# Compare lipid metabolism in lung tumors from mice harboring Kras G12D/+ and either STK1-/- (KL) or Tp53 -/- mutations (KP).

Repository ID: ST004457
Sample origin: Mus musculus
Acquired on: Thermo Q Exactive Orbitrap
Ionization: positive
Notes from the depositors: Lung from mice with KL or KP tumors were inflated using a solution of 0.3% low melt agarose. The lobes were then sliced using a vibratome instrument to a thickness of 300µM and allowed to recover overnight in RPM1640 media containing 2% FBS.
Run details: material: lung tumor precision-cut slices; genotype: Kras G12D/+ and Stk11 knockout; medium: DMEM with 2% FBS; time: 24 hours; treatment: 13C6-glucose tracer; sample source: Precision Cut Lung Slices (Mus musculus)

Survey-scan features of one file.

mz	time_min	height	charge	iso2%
840.575	11.08	4.3e6	1	17
739.527	11.08	1.9e6	-	-
563.543	11.08	1.8e6	-	-
560.533	11.08	1.7e6	-	-
826.558	11.08	1.3e6	1	-
561.537	11.08	1.2e6	-	-
649.401	11.08	1.2e6	-	-
558.527	11.08	1.0e6	-	-
559.530	11.08	1.0e6	-	-
773.630	11.08	9.1e5	-	-
854.575	11.09	8.0e6	1	14
805.537	11.09	5.5e6	-	-
823.548	11.09	3.0e6	1	-
797.633	11.09	2.6e6	-	-
568.560	11.09	2.5e6	1	-
576.587	11.09	1.4e6	-	-
732.536	11.09	1.4e6	1	-
758.603	11.09	1.3e6	1	75
574.580	11.09	1.2e6	-	-
635.539	11.09	9.8e5	1	-
776.579	11.10	3.4e6	1	-
793.548	11.10	2.9e6	1	-
895.569	11.10	1.1e6	1	-
592.528	11.10	9.3e5	-	-
723.540	11.11	3.0e6	1	-
854.554	11.11	3.0e6	-	-
787.527	11.11	2.7e6	1	-
840.557	11.11	2.6e6	1	-
857.584	11.11	2.3e6	1	16
799.548	11.11	2.2e6	-	-
802.559	11.11	2.0e6	1	-
736.584	11.11	9.2e5	-	-
589.518	11.12	6.9e6	1	11
802.538	11.12	4.3e6	1	-
778.558	11.12	3.8e6	1	-
816.575	11.12	3.7e6	1	-
761.532	11.12	2.1e6	-	-
786.528	11.12	1.8e6	-	-
757.601	11.12	1.8e6	-	-
792.544	11.12	1.7e6	-	-
